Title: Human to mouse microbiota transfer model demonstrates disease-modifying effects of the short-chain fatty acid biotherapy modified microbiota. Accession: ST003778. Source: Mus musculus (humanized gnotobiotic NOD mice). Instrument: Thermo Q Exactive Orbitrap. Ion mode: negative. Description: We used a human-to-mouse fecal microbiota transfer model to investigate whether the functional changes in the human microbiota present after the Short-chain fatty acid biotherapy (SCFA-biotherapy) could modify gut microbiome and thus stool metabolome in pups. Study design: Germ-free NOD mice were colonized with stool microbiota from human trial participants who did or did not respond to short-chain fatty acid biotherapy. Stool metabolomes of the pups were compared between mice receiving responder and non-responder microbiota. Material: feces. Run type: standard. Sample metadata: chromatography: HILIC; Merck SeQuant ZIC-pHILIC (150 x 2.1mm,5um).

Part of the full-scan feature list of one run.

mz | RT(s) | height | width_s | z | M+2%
315.2540 | 214 | 4.9e4 | 23 | - | -
329.1905 | 214 | 4.9e4 | 16 | - | -
144.9653 | 214 | 4.9e4 | 9 | - | -
229.9350 | 214 | 4.3e4 | 40 | - | -
188.9305 | 214 | 4.0e4 | 23 | - | -
324.2259 | 214 | 3.6e4 | 19 | - | -
283.1917 | 214 | 3.0e4 | 9 | - | -
271.2277 | 215 | 9.8e4 | 22 | - | -
297.1860 | 215 | 6.8e4 | 25 | - | -
234.1580 | 215 | 6.2e4 | 32 | - | -
239.2015 | 215 | 5.4e4 | 19 | - | -
241.1809 | 215 | 4.6e4 | 18 | - | -
170.1014 | 215 | 3.3e4 | 17 | - | -
315.1756 | 216 | 7.4e4 | 15 | - | -
279.1241 | 216 | 6.7e4 | 30 | - | -
251.1650 | 216 | 6.0e4 | 11 | - | -
377.1586 | 216 | 5.4e4 | 29 | - | -
135.9708 | 216 | 4.8e4 | 14 | - | -
170.9968 | 216 | 4.1e4 | 27 | - | -
312.2261 | 216 | 4.1e4 | 20 | - | -
413.1965 | 216 | 9.8e4 | 26 | - | -
237.1095 | 216 | 8.8e4 | 13 | - | -
385.1689 | 216 | 4.7e4 | 15 | - | -
347.2015 | 216 | 4.4e4 | 5 | - | -
356.1711 | 216 | 4.3e4 | 11 | - | -
322.1043 | 217 | 1.0e5 | 13 | - | -
269.1394 | 217 | 4.7e4 | 13 | - | -
315.0578 | 217 | 4.4e4 | 17 | - | -
222.0519 | 218 | 9.4e4 | 13 | - | -
201.1494 | 218 | 5.0e4 | 8 | - | -
192.1156 | 218 | 4.8e4 | 18 | - | -
243.1964 | 218 | 4.5e4 | 24 | - | -
329.1542 | 218 | 4.4e4 | 21 | - | -
175.0886 | 218 | 4.3e4 | 12 | - | -
207.1391 | 218 | 4.0e4 | 25 | - | -
91.0217 | 219 | 1.3e5 | 25 | - | -
267.1717 | 219 | 4.1e4 | 11 | - | -
145.9785 | 219 | 3.7e4 | 21 | - | -
372.8775 | 219 | 3.6e4 | 7 | - | -
206.1630 | 220 | 1.4e5 | 31 | - | -
330.1557 | 220 | 1.3e5 | 14 | - | -
373.0447 | 220 | 4.9e4 | 15 | - | -
100.0848 | 220 | 4.7e4 | 23 | - | -
383.1755 | 220 | 4.3e4 | 19 | - | -
306.8975 | 220 | 3.8e4 | 7 | - | -
167.0200 | 221 | 1.3e5 | 21 | - | -
249.1860 | 221 | 3.5e4 | 22 | - | -
237.1494 | 221 | 3.3e4 | 8 | - | -
145.0514 | 222 | 1.3e5 | 4 | - | -
91.0301 | 222 | 1.1e5 | 5 | - | -
92.0253 | 222 | 9.9e4 | 4 | - | -
300.1240 | 222 | 5.8e4 | 11 | - | -
321.2071 | 222 | 4.8e4 | 23 | - | -
229.1807 | 222 | 4.4e4 | 24 | - | -
210.0775 | 222 | 4.1e4 | 8 | - | -
214.8326 | 222 | 3.9e4 | 8 | - | -
149.0459 | 223 | 1.1e5 | 15 | - | -
331.1913 | 223 | 6.3e4 | 33 | - | -
275.2013 | 223 | 4.2e4 | 26 | - | -
451.2955 | 223 | 3.8e4 | 8 | - | -
262.1195 | 223 | 3.0e4 | 28 | - | -
318.2153 | 224 | 6.4e4 | 22 | - | -
220.9362 | 224 | 5.3e4 | 32 | - | -
221.1124 | 224 | 4.8e4 | 21 | - | -
136.8627 | 224 | 4.3e4 | 24 | - | -
336.2259 | 224 | 4.1e4 | 16 | - | -
107.9340 | 224 | 3.3e4 | 16 | - | -
319.2277 | 225 | 8.3e4 | 29 | - | -
197.1547 | 225 | 5.1e4 | 26 | - | -
156.0667 | 225 | 3.3e4 | 40 | - | -
313.2383 | 226 | 1.5e5 | 26 | 1 | -
220.1786 | 226 | 1.1e5 | 40 | - | -
227.1654 | 226 | 6.1e4 | 34 | - | -
187.1339 | 226 | 5.9e4 | 29 | - | -
264.1602 | 226 | 5.6e4 | 37 | - | -
378.8857 | 226 | 5.2e4 | 20 | - | -
236.0787 | 226 | 4.9e4 | 8 | - | -
303.1967 | 226 | 4.9e4 | 20 | - | -
130.9310 | 226 | 3.7e4 | 45 | - | -
302.1503 | 227 | 1.1e5 | 33 | - | -
183.1389 | 227 | 1.0e5 | 26 | - | -
215.1288 | 227 | 8.7e4 | 12 | - | -
209.1546 | 227 | 7.3e4 | 23 | - | -
269.1758 | 227 | 5.2e4 | 22 | - | -
105.0457 | 227 | 5.0e4 | 13 | - | -
495.2913 | 227 | 4.5e4 | 10 | - | -
285.2072 | 227 | 4.0e4 | 12 | - | -
146.0246 | 227 | 4.0e4 | 29 | - | -
193.0508 | 227 | 3.8e4 | 8 | - | -
257.1400 | 227 | 3.6e4 | 21 | - | -
92.0652 | 227 | 3.1e4 | 38 | - | -
91.0218 | 228 | 1.3e5 | 10 | - | -
299.0264 | 228 | 8.8e4 | 14 | - | -
292.1915 | 228 | 5.6e4 | 28 | - | -
292.1304 | 228 | 4.5e4 | 7 | - | -
188.9304 | 228 | 4.5e4 | 16 | - | -
386.2361 | 228 | 4.4e4 | 19 | - | -
362.2275 | 228 | 3.9e4 | 29 | - | -
229.9350 | 228 | 3.8e4 | 5 | - | -
171.1326 | 228 | 3.8e4 | 7 | - | -
160.9694 | 228 | 3.6e4 | 23 | - | -
148.0516 | 229 | 1.4e5 | 5 | - | -
121.0519 | 229 | 1.3e5 | 7 | - | -
120.0566 | 229 | 1.1e5 | 8 | - | -
150.0669 | 229 | 9.7e4 | 7 | - | -
122.0359 | 229 | 8.0e4 | 7 | - | -
133.0519 | 229 | 6.9e4 | 10 | - | -
131.0356 | 229 | 6.2e4 | 13 | - | -
186.0781 | 229 | 5.2e4 | 10 | - | -
213.1495 | 230 | 9.5e4 | 21 | - | -
271.1700 | 230 | 9.3e4 | 20 | - | -
212.0750 | 230 | 7.2e4 | 25 | - | -
424.2194 | 230 | 4.9e4 | 24 | - | -
102.0559 | 230 | 4.4e4 | 20 | - | -
206.1264 | 230 | 3.4e4 | 12 | - | -
136.0515 | 230 | 1.4e5 | 8 | - | -
327.2175 | 230 | 7.4e4 | 31 | - | -
241.1444 | 230 | 5.9e4 | 21 | - | -
270.2073 | 230 | 5.4e4 | 14 | - | -
761.4749 | 230 | 5.4e4 | 17 | - | -
158.1205 | 230 | 5.2e4 | 17 | - | -
348.8826 | 230 | 4.7e4 | 21 | - | -
291.8954 | 230 | 4.5e4 | 13 | - | -
103.0148 | 230 | 4.0e4 | 11 | - | -
401.8711 | 230 | 3.9e4 | 10 | - | -
260.9285 | 230 | 3.8e4 | 31 | - | -
327.1383 | 231 | 1.3e5 | 16 | - | -
349.2014 | 231 | 1.1e5 | 23 | - | -
305.1614 | 231 | 4.1e4 | 11 | - | -
140.9334 | 231 | 3.6e4 | 6 | - | -
283.1188 | 232 | 3.5e4 | 12 | - | -
164.0608 | 232 | 3.0e4 | 20 | - | -
234.0882 | 233 | 1.2e5 | 34 | - | -
267.0872 | 233 | 8.5e4 | 19 | - | -
325.1194 | 233 | 6.5e4 | 21 | - | -
198.9542 | 233 | 5.6e4 | 101 | - | -
234.1248 | 233 | 3.8e4 | 21 | - | -
293.1508 | 234 | 5.1e4 | 8 | - | -
287.1067 | 234 | 4.4e4 | 10 | - | -
189.9429 | 234 | 3.6e4 | 7 | - | -
250.9393 | 234 | 3.4e4 | 7 | - | -
255.1238 | 234 | 3.1e4 | 8 | - | -
157.0973 | 235 | 1.3e5 | 7 | - | -
166.9835 | 235 | 4.2e4 | 16 | - | -
285.0980 | 235 | 3.7e4 | 7 | - | -
198.0593 | 237 | 8.9e4 | 18 | - | -
228.9571 | 237 | 4.8e4 | 7 | - | -
229.1443 | 237 | 3.7e4 | 23 | - | -
201.1131 | 238 | 1.4e5 | 44 | - | -
200.1292 | 238 | 5.8e4 | 10 | - | -
351.2172 | 238 | 4.6e4 | 7 | - | -
156.1112 | 238 | 3.9e4 | 10 | - | -
116.9284 | 239 | 1.4e5 | 4 | - | -
123.0562 | 239 | 1.3e5 | 6 | - | -
178.0624 | 239 | 1.1e5 | 6 | - | -
105.9358 | 239 | 9.4e4 | 7 | - | -
113.0356 | 239 | 8.5e4 | 5 | - | -
111.0199 | 239 | 7.7e4 | 7 | - | -
187.0616 | 239 | 7.3e4 | 6 | - | -
103.9988 | 239 | 6.5e4 | 9 | - | -
226.1085 | 239 | 6.3e4 | 8 | - | -
138.0308 | 239 | 5.4e4 | 5 | - | -
1170.8655 | 239 | 3.7e4 | 7 | - | -
207.0966 | 240 | 1.0e5 | 32 | - | -
165.0649 | 240 | 6.9e4 | 8 | - | -
259.1118 | 241 | 1.0e5 | 15 | - | -
199.1340 | 241 | 9.3e4 | 25 | - | -
157.1014 | 241 | 5.7e4 | 7 | - | -
454.2603 | 241 | 5.5e4 | 7 | - | -
249.1706 | 241 | 4.3e4 | 7 | - | -
227.1846 | 241 | 4.0e4 | 20 | - | -
687.1942 | 242 | 8.4e4 | 7 | - | -
197.1182 | 242 | 7.5e4 | 15 | - | -
316.1401 | 242 | 4.8e4 | 13 | - | -
187.0975 | 242 | 3.6e4 | 4 | - | -
150.0086 | 243 | 1.1e5 | 15 | - | -
173.1181 | 243 | 1.1e5 | 15 | - | -
151.0062 | 243 | 8.2e4 | 13 | - | -
519.2296 | 243 | 5.8e4 | 7 | - | -
128.0352 | 243 | 5.8e4 | 34 | - | -
186.1136 | 243 | 5.2e4 | 13 | - | -
538.2908 | 243 | 3.4e4 | 7 | - | -
329.2332 | 244 | 1.5e5 | 17 | - | -
391.2019 | 244 | 1.4e5 | 6 | - | -
91.0219 | 244 | 1.1e5 | 18 | - | -
536.2922 | 244 | 1.0e5 | 12 | - | -
538.2447 | 244 | 8.7e4 | 15 | - | -
249.0986 | 244 | 5.8e4 | 16 | - | -
625.1938 | 244 | 1.0e5 | 9 | - | -
98.0246 | 244 | 4.3e4 | 27 | - | -
709.1765 | 245 | 9.9e4 | 13 | - | -
183.1025 | 245 | 6.4e4 | 5 | - | -
619.1835 | 245 | 5.9e4 | 10 | - | -
313.1086 | 245 | 5.1e4 | 14 | - | -
179.0712 | 245 | 5.0e4 | 12 | - | -
933.5026 | 246 | 8.9e4 | 8 | - | -
327.1808 | 246 | 5.4e4 | 10 | - | -
101.0427 | 247 | 1.4e5 | 11 | - | -
435.2477 | 247 | 1.0e5 | 6 | - | -
129.0557 | 248 | 9.7e4 | 4 | - | -
